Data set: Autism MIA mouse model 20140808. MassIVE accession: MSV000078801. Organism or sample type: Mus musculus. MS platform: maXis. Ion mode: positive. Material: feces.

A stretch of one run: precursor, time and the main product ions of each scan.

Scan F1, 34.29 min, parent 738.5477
(738.549, 1000), (735.575, 425), (735.380, 500), (592.995, 442), (532.897, 475), (509.817, 458), (489.324, 542), (407.106, 392), (391.254, 575), (379.158, 383), (351.280, 425), (329.176, 425), (288.914, 392), (284.863, 425), (259.191, 433), (245.119, 408), (184.074, 842), (158.084, 467)

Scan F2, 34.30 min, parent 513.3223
(511.341, 1000), (511.298, 951), (510.466, 605), (510.294, 630), (427.237, 704), (423.333, 642), (347.175, 642), (343.109, 617), (339.291, 963), (303.132, 617), (278.227, 679), (275.134, 815), (236.113, 803), (229.207, 753), (184.074, 815), (149.088, 630), (136.118, 593), (119.085, 593)

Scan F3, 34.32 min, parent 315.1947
(315.191, 1000), (305.192, 267), (302.250, 359), (294.972, 261), (294.680, 313), (293.124, 267), (278.217, 415), (277.209, 518), (274.172, 272), (256.152, 302), (252.076, 267), (247.178, 292), (233.065, 308), (226.171, 318), (192.117, 277), (189.114, 333), (147.125, 272), (97.022, 369)

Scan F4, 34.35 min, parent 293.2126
(291.192, 427), (277.219, 782), (277.186, 363), (272.243, 419), (270.163, 403), (263.243, 379), (254.113, 500), (246.060, 403), (242.158, 468), (233.153, 516), (219.174, 1000), (211.165, 371), (197.935, 500), (189.067, 444), (185.078, 379), (177.162, 387), (139.123, 468), (133.104, 476)

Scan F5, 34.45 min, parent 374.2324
(372.232, 737), (372.151, 719), (371.162, 772), (357.248, 807), (356.260, 807), (353.290, 1000), (353.213, 947), (340.290, 684), (324.037, 754), (282.291, 754), (264.277, 790), (264.118, 772), (188.019, 702), (169.068, 754), (163.067, 1000), (149.129, 982), (131.090, 877), (121.105, 877)

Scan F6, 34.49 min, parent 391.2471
(391.247, 1000), (389.271, 192), (388.419, 185), (383.733, 215), (375.890, 200), (371.772, 188), (371.267, 296), (370.302, 269), (362.283, 231), (351.305, 177), (331.193, 204), (261.148, 192), (225.162, 208), (216.168, 196), (188.090, 181), (175.146, 188), (173.097, 196), (172.974, 192)

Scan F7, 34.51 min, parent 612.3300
(610.391, 357), (609.931, 306), (565.239, 275), (559.161, 260), (544.342, 1000), (521.379, 265), (485.255, 352), (456.254, 250), (450.209, 271), (265.257, 332), (261.237, 265), (199.086, 255), (184.073, 373), (161.139, 306), (146.978, 403), (145.051, 255), (123.040, 250), (104.108, 449)

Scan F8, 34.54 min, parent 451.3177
(451.312, 1000), (449.327, 379), (449.283, 379), (444.308, 412), (435.317, 497), (431.291, 327), (430.345, 327), (430.288, 392), (418.116, 340), (334.719, 327), (320.147, 359), (302.108, 346), (259.159, 327), (247.028, 340), (237.202, 366), (201.162, 359), (187.096, 314), (145.101, 346)

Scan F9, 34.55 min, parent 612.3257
(609.423, 357), (544.334, 1000), (486.272, 470), (485.260, 833), (470.403, 369), (462.219, 315), (452.354, 292), (437.188, 292), (314.152, 280), (289.181, 280), (244.146, 315), (184.067, 363), (146.980, 292), (124.061, 292), (119.080, 310), (106.110, 322), (98.981, 322), (85.062, 292)

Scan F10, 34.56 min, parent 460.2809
(457.344, 454), (444.257, 344), (442.360, 399), (442.270, 307), (421.300, 368), (417.233, 1000), (411.253, 356), (411.009, 417), (298.184, 411), (289.110, 307), (284.182, 313), (231.208, 399), (199.155, 307), (191.115, 393), (160.125, 319), (137.135, 325), (91.055, 307), (74.105, 307)

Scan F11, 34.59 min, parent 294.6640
(292.678, 368), (286.977, 421), (284.174, 430), (283.144, 395), (282.141, 553), (279.242, 386), (263.234, 360), (251.256, 456), (243.199, 368), (241.123, 386), (236.083, 447), (223.069, 430), (203.132, 500), (193.105, 1000), (181.085, 368), (177.102, 351), (156.978, 438), (147.118, 430)

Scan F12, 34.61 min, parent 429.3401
(427.253, 508), (412.348, 444), (412.317, 629), (411.328, 1000), (360.321, 435), (348.310, 444), (340.275, 492), (316.677, 484), (290.160, 718), (272.206, 444), (265.072, 468), (254.097, 435), (250.906, 428), (198.965, 468), (189.170, 444), (171.117, 444), (149.146, 435), (131.088, 597)

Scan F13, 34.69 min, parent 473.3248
(471.335, 737), (470.297, 790), (446.373, 491), (427.335, 649), (409.306, 702), (407.275, 570), (389.329, 938), (357.203, 465), (320.261, 570), (316.246, 509), (215.177, 535), (193.159, 640), (187.153, 597), (179.859, 500), (163.080, 465), (151.107, 544), (137.058, 1000), (133.106, 509)

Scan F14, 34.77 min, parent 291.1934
(289.289, 279), (289.185, 264), (289.146, 308), (276.171, 303), (275.220, 249), (273.187, 239), (266.155, 269), (264.025, 269), (251.079, 348), (240.101, 478), (239.169, 229), (239.135, 259), (233.083, 1000), (209.155, 303), (190.168, 259), (184.078, 323), (179.100, 254), (165.094, 338)

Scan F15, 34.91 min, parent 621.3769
(621.379, 1000), (619.574, 282), (619.333, 491), (597.910, 299), (561.203, 412), (535.401, 282), (517.332, 294), (469.709, 311), (468.060, 282), (441.267, 305), (351.261, 294), (320.247, 277), (286.055, 288), (275.134, 294), (221.130, 294), (161.136, 328), (144.073, 367), (138.058, 378)

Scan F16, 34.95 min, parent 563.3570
(563.354, 1000), (561.474, 281), (561.358, 309), (467.348, 226), (415.319, 230), (410.144, 253), (384.757, 230), (375.272, 277), (355.257, 267), (347.187, 263), (305.309, 217), (294.728, 244), (265.082, 253), (197.979, 226), (185.180, 295), (173.076, 300), (148.111, 249), (147.089, 230)

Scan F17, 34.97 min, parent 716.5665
(699.557, 115), (698.560, 494), (669.542, 99), (638.037, 106), (555.513, 106), (554.506, 121), (538.267, 111), (537.514, 209), (536.506, 241), (518.506, 132), (393.265, 243), (322.214, 108), (282.278, 138), (265.272, 192), (264.268, 1000), (252.268, 229), (184.069, 379), (123.113, 105)

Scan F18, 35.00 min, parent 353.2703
(353.266, 583), (351.245, 601), (345.241, 329), (331.301, 380), (329.270, 297), (287.214, 411), (264.269, 354), (262.219, 361), (234.229, 291), (184.073, 1000), (163.139, 361), (161.136, 354), (149.141, 646), (135.003, 297), (133.108, 316), (121.100, 380), (111.118, 342), (100.893, 335)

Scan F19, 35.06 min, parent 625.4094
(625.406, 1000), (623.556, 234), (623.511, 342), (623.341, 266), (623.247, 320), (621.874, 270), (599.341, 288), (584.860, 230), (507.378, 410), (458.687, 270), (413.301, 347), (311.315, 243), (299.085, 261), (271.233, 221), (249.095, 221), (222.161, 216), (216.069, 252), (155.983, 216)

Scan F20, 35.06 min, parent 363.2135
(363.219, 1000), (361.319, 361), (361.266, 481), (361.232, 621), (346.240, 343), (274.877, 398), (267.119, 370), (249.146, 417), (234.101, 352), (228.074, 398), (217.122, 435), (199.954, 509), (189.133, 426), (135.082, 389), (135.045, 333), (130.059, 398), (126.161, 500), (112.992, 389)

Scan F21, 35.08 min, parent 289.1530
(289.150, 1000), (287.170, 253), (269.130, 301), (263.105, 233), (259.165, 322), (259.114, 329), (255.163, 301), (250.163, 431), (241.157, 384), (241.112, 370), (238.976, 274), (230.057, 247), (226.000, 315), (200.934, 281), (149.088, 322), (138.098, 288), (134.085, 260), (105.053, 281)

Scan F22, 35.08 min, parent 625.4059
(625.405, 1000), (623.384, 213), (614.329, 217), (591.379, 204), (583.216, 222), (580.741, 213), (569.359, 213), (507.373, 344), (473.434, 257), (457.354, 248), (423.366, 204), (399.146, 217), (371.201, 209), (341.204, 261), (321.241, 244), (216.077, 235), (205.936, 226), (191.066, 204)

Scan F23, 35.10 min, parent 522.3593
(522.354, 752), (520.321, 257), (504.339, 257), (498.475, 276), (482.326, 266), (481.330, 790), (479.314, 332), (460.280, 248), (371.243, 234), (341.312, 425), (339.284, 444), (209.047, 294), (202.164, 238), (192.068, 285), (184.070, 1000), (173.149, 266), (137.058, 252), (60.072, 238)

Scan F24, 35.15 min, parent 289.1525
(289.152, 1000), (287.193, 243), (283.167, 270), (267.158, 250), (266.148, 303), (259.156, 329), (247.116, 263), (237.077, 270), (233.085, 217), (225.078, 250), (221.992, 257), (202.900, 335), (174.978, 237), (172.070, 158), (148.123, 322), (136.932, 263), (117.073, 270), (65.895, 263)

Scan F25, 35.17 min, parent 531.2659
(531.263, 1000), (529.348, 974), (519.319, 466), (513.247, 422), (511.492, 448), (492.240, 466), (458.818, 517), (392.165, 405), (386.272, 431), (333.182, 483), (304.726, 500), (260.206, 509), (255.151, 474), (213.152, 448), (176.990, 750), (161.133, 758), (127.036, 500), (105.080, 414)

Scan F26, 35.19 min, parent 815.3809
(815.380, 780), (813.676, 295), (813.535, 173), (695.369, 211), (671.303, 168), (633.916, 153), (502.243, 179), (377.021, 277), (361.031, 228), (359.020, 231), (356.985, 150), (315.020, 156), (292.692, 150), (291.231, 153), (238.045, 153), (203.016, 150), (201.165, 153), (184.072, 1000)

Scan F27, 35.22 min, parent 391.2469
(391.249, 1000), (389.319, 364), (347.258, 333), (327.263, 349), (327.170, 380), (301.048, 349), (257.149, 372), (253.125, 403), (243.205, 380), (240.238, 372), (233.864, 333), (191.069, 341), (181.048, 326), (180.957, 341), (156.020, 419), (155.004, 527), (149.063, 388), (149.022, 357)

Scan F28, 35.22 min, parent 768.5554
(766.564, 626), (765.538, 550), (765.424, 534), (752.460, 1000), (631.571, 550), (628.563, 573), (617.399, 412), (501.313, 405), (474.470, 458), (319.230, 603), (283.197, 435), (260.213, 427), (184.074, 672), (164.004, 405), (145.066, 427), (128.093, 420), (120.974, 466), (97.104, 832)

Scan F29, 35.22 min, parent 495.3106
(495.309, 1000), (493.319, 623), (453.331, 507), (452.384, 384), (393.244, 775), (313.266, 464), (308.256, 377), (286.170, 362), (279.256, 471), (241.194, 377), (228.131, 398), (216.200, 377), (216.127, 362), (184.072, 427), (174.114, 384), (165.089, 543), (135.119, 370), (98.983, 355)

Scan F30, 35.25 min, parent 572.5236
(572.524, 786), (570.484, 536), (555.517, 696), (554.508, 1000), (553.349, 571), (538.277, 447), (486.276, 438), (478.786, 438), (455.324, 473), (313.267, 518), (310.225, 536), (277.216, 518), (265.254, 455), (168.823, 455), (119.859, 438), (111.043, 447), (105.068, 438), (93.072, 536)

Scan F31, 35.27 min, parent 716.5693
(714.645, 168), (714.509, 180), (713.440, 320), (699.570, 270), (698.545, 460), (554.510, 180), (536.502, 360), (518.491, 360), (469.154, 171), (276.230, 174), (264.308, 189), (264.266, 1000), (257.191, 168), (253.268, 180), (240.913, 171), (184.072, 370), (111.089, 186), (104.104, 168)

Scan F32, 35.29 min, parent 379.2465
(379.242, 1000), (377.186, 474), (376.159, 193), (359.261, 216), (345.855, 221), (345.692, 249), (267.161, 221), (261.147, 207), (241.077, 235), (231.099, 193), (221.231, 197), (171.068, 188), (163.075, 207), (161.131, 183), (144.867, 197), (131.090, 230), (117.067, 211), (109.100, 183)

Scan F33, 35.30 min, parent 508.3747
(508.373, 1000), (506.816, 328), (465.334, 747), (375.327, 274), (347.276, 306), (338.282, 274), (337.273, 634), (325.202, 312), (315.186, 263), (263.221, 301), (240.105, 312), (185.013, 398), (173.021, 263), (170.979, 290), (163.072, 296), (157.110, 269), (155.010, 290), (131.084, 263)

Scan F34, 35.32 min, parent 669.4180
(667.887, 828), (653.424, 797), (597.779, 921), (570.313, 1000), (521.810, 812), (515.319, 859), (501.294, 859), (429.348, 719), (427.360, 719), (354.296, 734), (293.199, 875), (260.197, 812), (250.088, 750), (191.124, 703), (188.024, 734), (179.094, 703), (177.049, 828), (163.156, 703)

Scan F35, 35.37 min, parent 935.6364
(935.628, 288), (931.587, 226), (918.674, 191), (889.036, 170), (878.632, 174), (861.482, 174), (847.538, 181), (776.921, 188), (703.842, 201), (633.370, 194), (480.316, 566), (479.374, 285), (479.311, 1000), (459.348, 181), (455.315, 174), (454.344, 181), (413.300, 184), (351.237, 170)

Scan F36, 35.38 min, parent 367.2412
(367.245, 1000), (365.219, 290), (351.223, 240), (334.857, 320), (328.224, 265), (327.195, 265), (310.081, 310), (298.163, 255), (297.175, 250), (253.071, 250), (209.159, 240), (204.091, 255), (187.074, 250), (173.147, 275), (151.141, 255), (148.091, 310), (121.098, 230), (113.934, 230)

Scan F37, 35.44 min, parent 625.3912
(625.392, 1000), (623.334, 204), (623.295, 212), (534.353, 159), (497.242, 134), (448.205, 153), (393.138, 137), (391.736, 142), (384.142, 145), (365.222, 145), (332.130, 151), (330.896, 151), (301.203, 151), (275.009, 140), (262.254, 140), (233.168, 142), (204.085, 156), (141.039, 134)

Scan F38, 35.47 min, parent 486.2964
(486.297, 1000), (483.382, 492), (447.269, 500), (443.252, 627), (437.266, 381), (429.241, 389), (425.240, 651), (411.261, 460), (338.301, 397), (333.233, 389), (331.210, 381), (289.104, 421), (161.131, 651), (157.103, 389), (151.075, 389), (146.061, 365), (109.067, 532), (107.103, 413)

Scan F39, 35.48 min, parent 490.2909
(490.293, 1000), (488.447, 447), (487.382, 245), (475.819, 231), (463.893, 245), (447.242, 341), (376.893, 236), (327.290, 260), (306.103, 240), (199.041, 236), (195.002, 303), (181.115, 240), (171.117, 231), (169.097, 269), (155.010, 245), (137.105, 250), (109.101, 308), (102.065, 269)

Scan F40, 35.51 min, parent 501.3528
(501.350, 1000), (499.369, 547), (498.809, 169), (491.530, 159), (484.283, 184), (464.282, 150), (444.812, 162), (393.249, 159), (380.270, 150), (357.256, 153), (317.159, 159), (315.236, 172), (313.274, 238), (260.987, 153), (195.001, 359), (193.122, 162), (184.073, 147), (145.103, 159)

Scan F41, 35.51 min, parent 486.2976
(484.498, 440), (470.248, 520), (447.243, 1000), (443.253, 816), (423.329, 648), (405.792, 400), (385.273, 424), (383.238, 432), (349.269, 416), (310.894, 496), (269.223, 424), (206.173, 400), (205.116, 472), (188.147, 392), (177.131, 392), (176.992, 536), (166.157, 424), (146.001, 464)

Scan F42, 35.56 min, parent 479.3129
(477.328, 520), (477.254, 656), (466.238, 432), (425.361, 424), (348.188, 440), (346.025, 392), (327.195, 536), (309.298, 400), (308.292, 1000), (305.164, 400), (303.239, 464), (298.709, 400), (294.156, 376), (237.150, 424), (219.210, 408), (212.923, 440), (165.095, 688), (164.051, 440)

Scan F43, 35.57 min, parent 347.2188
(347.217, 1000), (345.199, 612), (329.295, 371), (327.195, 552), (317.308, 371), (314.741, 448), (280.909, 396), (275.117, 379), (271.053, 405), (265.134, 414), (256.088, 379), (239.123, 362), (233.098, 396), (215.137, 362), (215.049, 388), (138.128, 448), (137.135, 379), (108.091, 422)

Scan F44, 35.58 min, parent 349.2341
(349.233, 595), (347.218, 1000), (343.293, 243), (330.154, 230), (311.280, 207), (301.037, 203), (270.059, 234), (264.296, 252), (263.130, 212), (251.174, 257), (239.126, 194), (237.178, 207), (203.169, 194), (185.129, 302), (184.072, 293), (143.003, 198), (138.889, 194), (112.076, 270)

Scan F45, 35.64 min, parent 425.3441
(425.341, 1000), (423.378, 629), (423.305, 935), (423.271, 481), (409.318, 722), (397.340, 481), (390.312, 519), (371.288, 472), (315.276, 481), (215.169, 481), (175.106, 481), (163.141, 463), (161.156, 565), (147.119, 713), (145.099, 509), (133.104, 500), (123.120, 926), (114.140, 463)

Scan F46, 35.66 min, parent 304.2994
(304.301, 1000), (295.115, 312), (289.228, 258), (288.897, 367), (286.227, 258), (284.178, 469), (274.109, 359), (247.091, 297), (241.157, 414), (230.932, 258), (213.246, 391), (212.235, 367), (191.181, 477), (178.996, 266), (176.840, 359), (137.062, 344), (137.007, 266), (47.901, 336)

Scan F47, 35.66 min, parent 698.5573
(696.389, 128), (694.315, 128), (674.424, 137), (612.207, 135), (560.502, 128), (478.207, 130), (443.219, 140), (371.170, 130), (352.296, 130), (327.202, 133), (268.176, 128), (247.250, 137), (229.165, 133), (220.141, 130), (184.072, 1000), (184.029, 128), (175.080, 144), (135.005, 133)

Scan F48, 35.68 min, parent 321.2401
(321.241, 1000), (319.223, 240), (319.160, 114), (309.220, 195), (305.244, 117), (291.210, 159), (226.144, 159), (197.068, 114), (189.157, 123), (187.161, 162), (175.141, 138), (169.089, 111), (166.124, 210), (159.125, 144), (155.085, 120), (153.002, 144), (126.092, 129), (119.098, 156)

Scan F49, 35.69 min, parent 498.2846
(498.279, 1000), (496.354, 235), (495.278, 183), (480.269, 272), (465.362, 205), (461.399, 187), (454.364, 179), (453.340, 328), (451.268, 190), (438.360, 198), (369.250, 179), (339.263, 187), (293.263, 202), (243.094, 175), (219.225, 194), (184.073, 183), (175.107, 194), (135.114, 175)

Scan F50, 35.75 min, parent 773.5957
(771.435, 329), (731.917, 276), (632.603, 319), (631.571, 524), (631.562, 276), (459.351, 295), (457.329, 1000), (444.350, 281), (395.327, 276), (369.234, 300), (321.242, 376), (299.253, 362), (291.202, 333), (281.245, 386), (270.036, 314), (193.159, 271), (192.167, 281), (177.162, 609)

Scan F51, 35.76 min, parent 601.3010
(601.304, 1000), (599.425, 559), (598.497, 613), (594.827, 538), (584.518, 581), (581.407, 516), (560.413, 516), (518.364, 667), (474.284, 667), (425.271, 667), (400.259, 742), (307.235, 538), (307.209, 645), (281.244, 656), (263.159, 570), (191.784, 656), (184.064, 677), (135.119, 624)

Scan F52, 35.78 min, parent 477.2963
(477.294, 1000), (475.314, 315), (474.317, 800), (395.351, 352), (382.258, 358), (344.219, 509), (308.293, 497), (285.188, 321), (271.184, 309), (208.111, 352), (205.119, 479), (181.107, 309), (159.121, 400), (149.131, 321), (138.009, 358), (131.081, 570), (109.104, 521), (104.004, 370)

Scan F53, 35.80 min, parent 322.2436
(322.242, 1000), (320.315, 303), (320.211, 252), (303.312, 239), (297.985, 258), (294.167, 252), (291.159, 322), (271.246, 258), (262.025, 394), (219.764, 284), (219.145, 381), (218.116, 316), (179.118, 355), (171.031, 271), (123.087, 239), (108.077, 284), (103.996, 265), (95.085, 355)

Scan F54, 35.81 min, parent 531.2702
(531.264, 657), (529.337, 635), (529.305, 1000), (514.266, 359), (510.309, 304), (493.332, 392), (425.348, 276), (413.106, 287), (364.838, 304), (337.272, 398), (301.293, 293), (257.242, 343), (184.072, 326), (163.157, 293), (161.133, 420), (149.141, 348), (148.038, 276), (122.105, 282)

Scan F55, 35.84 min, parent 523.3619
(523.354, 782), (521.372, 500), (521.301, 556), (520.916, 408), (520.304, 380), (518.753, 380), (508.400, 451), (508.304, 465), (479.319, 451), (470.459, 380), (423.388, 704), (421.268, 1000), (354.292, 458), (341.297, 605), (340.299, 401), (339.296, 669), (229.201, 430), (149.131, 373)

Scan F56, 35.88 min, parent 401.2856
(401.284, 1000), (399.248, 613), (399.198, 167), (389.743, 212), (385.359, 193), (385.331, 190), (371.266, 197), (364.944, 190), (348.307, 171), (343.260, 167), (254.281, 216), (245.026, 212), (214.161, 167), (208.102, 164), (203.141, 178), (173.076, 190), (136.061, 178), (135.954, 223)

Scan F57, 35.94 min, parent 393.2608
(393.262, 1000), (370.236, 254), (343.201, 213), (329.801, 213), (327.260, 234), (295.273, 209), (239.240, 213), (231.211, 213), (229.051, 197), (226.177, 197), (185.121, 262), (171.128, 197), (167.140, 221), (167.012, 209), (161.134, 209), (156.020, 250), (147.115, 229), (109.107, 258)

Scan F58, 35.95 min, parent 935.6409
(935.636, 490), (858.328, 235), (497.402, 240), (487.277, 274), (483.327, 250), (481.316, 343), (480.318, 412), (479.365, 588), (479.316, 1000), (477.289, 265), (470.339, 235), (457.326, 240), (412.339, 402), (309.182, 304), (269.115, 250), (259.178, 274), (205.175, 260), (175.044, 338)

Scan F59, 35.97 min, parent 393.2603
(393.261, 1000), (391.319, 142), (391.249, 207), (390.756, 139), (358.271, 146), (355.184, 142), (308.183, 142), (295.170, 146), (254.050, 142), (239.233, 139), (178.972, 149), (177.014, 170), (161.123, 139), (155.011, 146), (149.023, 167), (131.111, 146), (109.098, 167), (98.987, 288)

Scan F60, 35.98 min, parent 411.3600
(393.246, 480), (392.318, 530), (374.310, 460), (371.776, 520), (357.315, 450), (317.212, 500), (314.288, 590), (275.203, 470), (239.243, 440), (187.085, 450), (184.070, 500), (181.077, 460), (155.014, 1000), (154.949, 490), (139.985, 470), (110.104, 500), (109.106, 560), (107.042, 530)
